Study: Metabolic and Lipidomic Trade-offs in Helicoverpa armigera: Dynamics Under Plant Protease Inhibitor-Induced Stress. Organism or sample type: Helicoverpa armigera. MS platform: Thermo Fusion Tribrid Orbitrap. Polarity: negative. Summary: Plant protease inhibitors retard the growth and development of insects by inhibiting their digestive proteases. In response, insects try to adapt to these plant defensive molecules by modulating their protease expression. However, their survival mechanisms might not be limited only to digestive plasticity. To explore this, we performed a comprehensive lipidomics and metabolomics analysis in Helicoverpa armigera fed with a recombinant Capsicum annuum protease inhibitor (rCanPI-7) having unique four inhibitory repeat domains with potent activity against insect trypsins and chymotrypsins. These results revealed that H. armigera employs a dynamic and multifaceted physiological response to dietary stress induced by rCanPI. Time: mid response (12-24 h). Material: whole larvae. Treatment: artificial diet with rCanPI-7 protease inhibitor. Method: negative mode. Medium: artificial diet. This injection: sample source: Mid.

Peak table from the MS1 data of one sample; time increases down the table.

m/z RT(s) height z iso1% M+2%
551.3296 384 1.1e5 1 26 36
499.2739 388 1.1e6 1 27 4
442.8942 391 1.3e5 1 8 -
510.8816 393 1.3e5 1 9 -
525.2895 393 1.2e5 1 32 6
588.8981 395 2.7e5 - - -
578.8693 395 1.1e5 1 10 -
374.9067 395 1.0e5 - - -
587.3741 397 7.4e5 1 32 5
577.3453 397 4.4e5 1 33 33
701.3515 397 2.8e5 1 45 9
604.3643 397 1.3e5 1 28 5
669.2813 397 1.0e5 1 29 -
589.4478 404 1.9e5 1 41 -
465.3046 407 2.6e6 1 30 4
533.2922 407 2.8e5 1 31 5
601.2799 407 1.2e5 1 36 6
669.2675 407 1.0e5 1 32 5
477.3436 413 2.3e5 1 24 5
299.2593 413 1.7e5 1 19 -
467.3125 413 1.2e5 1 23 28
355.1584 414 6.4e5 1 14 2
491.3204 414 5.1e5 1 31 5
394.3328 414 2.5e5 1 26 3
610.3911 414 1.8e5 1 45 8
255.2331 416 2.3e5 1 17 -
701.5118 416 1.5e5 1 46 5
583.4010 416 1.1e5 1 38 9
921.4908 420 1.8e5 1 51 -
459.3483 422 1.7e5 1 33 5
293.1760 429 6.3e5 1 19 -
381.1740 429 6.1e5 1 16 2
513.2895 429 1.3e5 1 29 -
281.2487 430 1.0e6 1 18 1
662.4227 430 1.0e5 1 53 15
426.1718 430 9.3e4 1 15 -
625.3599 434 1.0e5 1 37 9
479.3202 436 2.5e6 1 31 4
547.3079 436 2.9e5 1 29 5
615.2954 436 1.3e5 1 35 -
683.2829 436 1.1e5 1 33 -
393.2779 441 6.1e5 1 23 29
403.3066 441 3.5e5 1 23 3
1034.6762 441 1.7e5 1 57 21
639.5575 441 1.6e5 1 43 10
491.3202 445 5.3e5 1 32 -
701.5115 450 2.6e5 1 45 -
492.3479 461 1.4e5 - - -
493.3368 464 1.0e7 1 32 5
527.3056 464 3.9e6 1 32 5
561.3238 464 1.1e6 1 33 6
629.3114 464 5.3e5 1 33 6
597.3804 464 1.4e5 1 37 -
496.3343 464 1.3e5 1 18 -
698.3023 464 1.1e5 - - -
551.2950 464 1.1e5 1 28 36
581.3854 468 2.5e5 1 38 8
423.3273 469 5.8e5 1 32 4
495.3315 469 3.4e5 - - -
697.2989 469 3.2e5 - - -
765.2865 469 1.8e5 - - -
833.2741 469 1.0e5 1 43 11
923.5064 476 5.2e5 1 51 16
842.5566 476 1.7e5 1 51 -
589.3901 478 1.7e5 1 34 6
840.5407 478 1.2e5 1 53 -
579.3611 478 1.0e5 1 34 33
589.4482 483 1.2e5 - - -
495.3508 487 2.0e5 1 38 5
541.3209 498 1.4e5 1 28 5
677.5117 499 2.1e5 1 39 -
703.5275 503 3.3e5 1 46 -
578.8693 503 1.0e5 - - -
327.2906 507 1.3e5 1 22 -
442.8943 507 1.2e5 - - -
510.8817 507 1.1e5 - - -
591.4637 508 8.6e5 1 39 -
383.1897 510 4.4e5 1 16 3
913.5845 510 2.0e5 1 65 -
739.5375 510 1.9e5 1 47 11
294.1793 510 1.0e5 1 8 -
685.4822 512 2.9e5 1 45 27
679.5275 512 2.5e5 1 43 10
248.9606 512 2.4e5 1 4 -
283.2644 512 2.1e5 1 19 -
712.5014 512 1.3e5 1 37 12
452.9231 514 4.8e5 1 8 3
384.9355 514 4.2e5 1 7 3
316.9480 514 4.0e5 1 5 -
520.9105 514 3.6e5 1 11 3
588.8983 514 2.5e5 1 11 5
961.6051 517 1.3e6 1 63 21
951.5766 517 7.5e5 1 62 36
705.5430 517 5.3e5 1 45 10
915.5993 517 2.0e5 1 64 20
479.2245 517 1.7e5 1 24 45
978.5953 517 1.5e5 1 64 22
443.2478 519 1.2e6 1 29 9
489.2534 519 5.0e5 1 27 9
633.4855 521 1.7e5 1 39 10
695.5111 523 4.3e5 1 46 12
855.5037 525 2.0e5 1 50 15
659.5013 526 1.4e5 1 38 11
844.5723 526 1.3e5 1 49 16
842.5561 528 1.8e5 1 45 -
656.8858 528 1.3e5 - - -
555.3367 530 2.6e6 1 34 5
623.4171 530 1.6e5 1 41 13
683.5012 532 1.2e5 1 46 -
738.5088 533 9.9e4 1 49 -
639.4120 535 4.6e5 1 38 9
593.4070 535 3.8e5 1 35 7
629.3833 535 1.7e5 1 35 32
707.3995 535 9.8e4 1 39 -
685.5169 539 1.9e6 1 45 11
753.5043 539 2.6e5 1 57 -
821.4920 539 1.7e5 1 54 14
889.4793 539 1.0e5 1 51 17
567.4636 542 6.3e5 1 38 6
593.4792 544 1.4e6 1 40 -
661.4669 544 1.6e5 1 41 5
637.4328 550 1.2e6 1 40 9
627.4040 550 2.7e5 1 41 29
705.4203 550 1.0e5 1 45 9
734.4774 551 3.9e5 1 46 10
723.5425 551 1.2e5 1 48 12
611.4090 551 1.2e5 1 43 31
621.4378 553 2.9e5 1 40 8
617.4212 553 1.1e5 1 38 -
822.5299 555 3.7e5 1 51 13
756.5195 555 1.5e5 1 45 11
831.5038 560 4.6e5 1 45 12
671.5115 560 1.6e5 1 45 22
857.5192 564 7.6e5 1 50 14
697.5268 564 4.7e5 1 43 10
844.5718 566 1.8e5 1 48 -
687.4981 566 1.5e5 1 52 25
779.4319 568 9.3e4 1 40 13
575.4688 569 2.6e6 1 42 8
643.4563 569 2.4e5 1 38 9
711.4439 569 1.1e5 1 41 9
597.3802 571 4.6e5 1 38 9
717.5196 571 4.0e5 1 43 10
684.4617 571 1.6e5 1 38 8
743.4878 575 4.2e5 1 42 -
769.5033 577 3.7e5 1 45 12
782.4986 577 2.1e5 1 43 11
772.5142 577 1.2e5 1 41 11
549.4532 578 2.2e5 1 37 7
740.5244 578 1.0e5 - - -
661.5171 580 9.5e5 1 43 11
355.3220 580 4.0e5 1 23 -
595.4953 580 2.0e5 1 37 -
729.5047 580 1.4e5 1 45 12
687.5327 582 1.6e6 1 46 11
755.5202 582 2.5e5 - - -
710.4776 582 2.4e5 1 42 10
760.4934 582 1.7e5 1 48 13
823.5080 582 1.3e5 1 57 -
583.3680 584 1.6e6 1 36 6
798.5301 586 4.5e5 1 47 12
848.5456 586 2.1e5 1 53 17
940.4557 587 2.4e5 1 47 14
1008.4431 587 1.1e5 1 43 17
736.4941 589 8.7e6 1 44 11
804.4808 589 9.8e5 1 49 12
631.4829 589 6.8e5 1 36 8
872.4680 589 4.0e5 1 49 12
573.4534 591 1.6e6 1 39 -
833.5188 593 9.7e5 1 47 14
901.5072 594 9.5e4 1 51 -
824.5469 596 9.4e6 1 48 14
637.5172 596 1.0e5 1 36 11
719.5357 598 1.7e6 1 42 9
814.5180 598 1.2e5 1 51 29
960.5205 600 3.1e5 1 50 16
892.5331 602 9.7e5 1 50 15
673.4937 602 1.7e5 1 40 10
787.5226 602 1.7e5 1 47 11
1028.5082 602 1.5e5 1 49 -
698.4778 604 1.5e5 1 41 9
551.4691 605 1.4e6 1 38 7
883.5353 605 2.2e5 1 52 18
619.4581 605 1.8e5 - - -
745.5038 607 1.7e6 1 45 11
686.4779 607 3.6e5 1 41 10
663.5332 607 2.3e5 1 41 10
813.4918 607 1.8e5 1 42 14
731.5363 607 1.2e5 1 40 10
761.5462 609 4.6e5 1 43 12
689.5488 609 2.5e5 1 42 12
821.5439 609 1.6e5 1 50 14
613.4617 609 9.7e4 1 58 -
577.4849 611 4.8e6 1 40 8
859.5354 611 1.8e6 1 49 14
645.4723 611 3.5e5 1 43 8
812.5463 611 2.1e5 1 45 12
927.5229 611 1.6e5 1 57 16
758.4995 611 1.1e5 1 41 -
713.4602 611 1.1e5 1 46 11
771.5197 613 2.9e5 1 45 13
758.5437 613 2.6e5 1 44 12
369.3378 613 2.3e5 1 26 -
786.5310 614 2.1e5 1 37 -
774.5305 616 1.7e6 1 45 12
784.5147 616 4.6e5 1 47 -
565.3908 616 3.8e5 1 40 8
842.5178 616 2.4e5 1 49 -
910.5053 616 1.1e5 1 48 -
645.4986 618 2.6e5 1 38 8
847.5357 618 1.9e5 1 48 15
721.5524 618 1.3e5 1 42 -
712.4953 622 9.4e6 1 41 10
806.4977 622 1.6e6 1 47 11
738.4979 622 9.0e5 - - -
657.4995 622 6.4e5 1 39 8
780.4816 622 5.8e5 1 44 9
874.4847 622 2.2e5 1 51 -
762.5097 622 1.8e5 1 49 -
738.4672 623 1.2e5 1 73 -
738.5125 627 2.6e7 1 45 11
675.5108 627 1.4e5 1 43 -
826.4969 627 9.7e4 - - -
733.5548 630 2.6e5 1 47 13
611.4008 630 1.7e5 1 37 7
835.5334 630 1.6e5 1 44 16
826.5675 632 5.6e7 1 48 13
800.5483 632 3.1e6 1 48 12
575.4703 632 1.3e6 1 36 -
549.4545 632 7.8e5 1 36 3
816.5371 632 3.2e5 1 47 29
700.4953 632 2.7e5 1 47 10
763.5634 632 2.6e5 1 44 10
827.5175 632 2.1e5 1 50 -
621.4759 632 2.0e5 1 40 -
595.4601 632 1.5e5 1 36 -
745.5516 634 1.8e6 1 40 -
826.5494 634 1.7e6 - - -
826.5350 634 9.3e5 - - -
828.5403 634 2.4e5 - - -
894.5503 639 2.1e6 1 50 15
553.4857 639 3.2e5 - - -
775.5642 639 1.0e5 1 63 15
623.4925 639 1.0e5 1 37 8
861.5519 641 2.8e6 1 49 14
383.3541 641 5.2e5 1 28 3
747.5200 641 4.0e5 1 40 15
868.5347 641 1.1e5 1 48 12
788.5474 645 7.9e5 1 46 12
659.5158 646 5.0e6 1 39 9
554.4805 646 1.6e6 1 35 7
726.5102 646 4.3e5 1 27 17
962.5378 646 2.6e5 1 54 20
688.4945 646 2.4e5 1 43 13
823.5653 646 1.9e5 - - -
671.5155 646 1.1e5 1 36 -
852.5784 646 1.0e5 1 65 18
596.4912 648 1.2e6 1 40 7
579.5013 648 8.8e5 1 41 8
744.5655 648 1.9e5 - - -
929.5400 648 1.5e5 1 47 22
727.5028 648 1.3e5 1 55 15
566.4801 648 1.2e5 1 34 -
584.4912 648 1.1e5 1 38 -
689.5260 648 1.0e5 1 38 12
550.4855 648 9.7e4 1 37 -
814.5634 650 5.7e5 1 43 12
773.5361 650 2.8e5 - - -
544.4518 650 1.6e5 1 36 28
586.4622 650 1.4e5 1 35 29
722.5144 652 3.3e5 1 54 8
701.5270 652 2.0e5 1 40 12
782.4978 654 2.0e6 1 44 10
850.4853 654 2.6e5 1 42 10
714.5127 655 3.2e7 1 42 10
786.5317 655 7.3e5 1 44 -
715.4741 655 9.6e4 - - -
585.3310 657 9.9e5 1 45 12
631.3366 657 4.1e5 1 47 13
714.5484 657 1.3e5 1 22 -
740.5292 659 4.0e7 1 45 12
808.5128 659 1.9e6 1 47 11
815.5560 659 3.0e5 1 49 11
741.4877 659 1.3e5 1 21 -
747.5659 661 5.9e6 1 44 11
776.5475 661 1.0e6 1 41 12
786.5761 661 3.7e5 1 44 12
556.4969 661 2.8e5 1 32 5
661.5327 661 2.4e5 1 37 -
739.5262 661 2.4e5 - - -
876.5016 661 1.7e5 1 49 16
777.5792 661 1.6e5 1 46 -
764.5265 662 2.2e5 1 50 -
789.5801 664 8.8e5 1 45 11
802.5480 664 4.2e5 - - -
802.5226 664 3.2e5 1 36 12
802.5331 664 2.4e5 1 48 16
792.5362 664 2.3e5 1 43 -
759.5684 664 1.9e5 1 42 13
803.5192 664 1.3e5 1 16 -
802.5101 664 1.0e5 1 44 -
870.5501 666 1.4e6 1 46 12
557.4596 666 1.1e5 1 45 7
802.5663 668 3.4e7 1 47 13
673.5316 668 2.1e5 1 45 8
828.5286 668 2.0e5 1 67 20
702.5109 668 9.4e4 1 33 -
863.5676 669 4.3e5 1 50 12
568.4968 669 2.8e5 1 43 8
766.5420 669 2.6e5 1 50 13
610.5076 669 1.2e5 1 35 9
580.4966 671 9.9e5 1 38 8
598.5075 671 3.7e5 1 35 6
828.5368 671 2.6e5 1 52 21
828.5810 673 3.9e7 1 49 13
685.5316 673 4.4e5 1 45 -
818.5514 673 2.6e5 1 53 30
703.5419 673 2.3e5 1 45 12
825.5812 673 1.2e5 - - -
896.5657 675 1.8e6 1 50 14
728.5261 675 1.2e6 1 46 11
828.5625 677 8.3e5 1 20 -
828.5478 677 4.5e5 1 37 12
829.5415 677 1.3e5 1 42 -
698.5153 680 1.7e5 1 44 -
788.5923 680 1.4e5 1 34 -
854.5931 682 5.1e5 1 49 16
964.5534 682 1.7e5 1 57 18
938.5375 682 1.0e5 1 51 19
790.5632 684 3.1e5 1 44 11
748.5297 684 1.7e5 1 49 -
570.5119 684 9.6e4 1 43 -
716.5262 689 7.7e6 1 42 10
784.5134 689 5.9e5 1 39 -
600.5228 689 2.3e5 1 39 -
783.5593 689 2.1e5 1 57 -
612.5226 689 2.0e5 1 40 13
754.5405 689 1.3e5 - - -
582.5122 691 4.6e6 1 38 8
724.5311 691 3.2e6 1 46 10
687.5471 691 2.6e6 1 42 9
624.5229 691 1.1e6 1 41 8
791.5952 691 9.4e5 1 48 11
750.5444 691 6.4e5 1 48 -
761.5833 691 5.8e5 1 45 10
772.5973 691 3.3e5 - - -
792.5179 691 2.2e5 1 44 -
1183.7230 691 1.9e5 1 77 -
594.5121 691 1.3e5 1 41 -
755.5317 691 1.2e5 1 46 19
790.6064 691 1.1e5 - - -
773.5838 693 4.1e6 1 49 -
791.5929 693 8.4e5 1 54 13
792.5966 693 4.3e5 1 25 5
841.5705 693 2.7e5 1 41 -
776.5923 693 9.7e4 1 16 -
742.5444 696 3.7e7 1 44 11
803.5922 696 2.2e5 1 51 -
743.5028 696 1.3e5 1 32 -
810.5289 698 2.2e6 1 47 12
768.5575 698 1.5e6 1 48 12
742.5281 698 8.6e5 - - -
559.4751 698 3.8e5 1 41 9
788.5472 698 1.4e5 - - -
729.5587 698 1.1e5 - - -
816.5782 700 1.8e6 1 48 13
572.4838 700 5.2e5 1 37 29
814.6075 700 3.4e5 1 51 17
878.5169 700 2.4e5 1 49 15
794.5347 700 2.2e5 1 45 -
614.4945 700 1.9e5 1 41 30
599.5024 700 1.8e5 1 36 -
712.5315 700 1.2e5 1 44 -
574.4994 701 2.4e5 1 40 30
884.5659 701 1.2e5 1 51 17
584.5280 703 9.2e5 1 37 7
689.5636 703 2.5e5 1 44 9
667.4640 703 2.1e5 1 36 9
730.5423 705 4.9e5 1 47 10
793.6114 705 2.6e5 1 44 12
614.5387 705 1.3e5 1 41 8
842.5938 705 1.2e5 1 44 13
616.5096 705 1.2e5 1 38 22
763.6002 705 1.1e5 1 42 12
778.5611 707 5.0e5 1 43 12
741.5333 707 2.4e5 - - -
581.5281 707 1.9e5 1 34 8
940.5538 707 1.6e5 1 56 14
804.5803 709 1.6e7 1 48 13
872.5659 709 1.2e6 1 50 15
794.5517 709 1.4e5 1 40 -
626.5389 710 1.2e6 1 43 9
1185.7389 710 5.1e5 1 69 -
596.5283 710 4.8e5 1 36 8
638.5389 710 3.3e5 1 35 7
700.5317 710 1.6e5 1 45 -
701.5629 710 1.4e5 1 55 12
738.5485 710 1.2e5 1 44 -
608.5286 712 1.8e6 1 40 8
843.5855 712 8.5e5 1 51 14
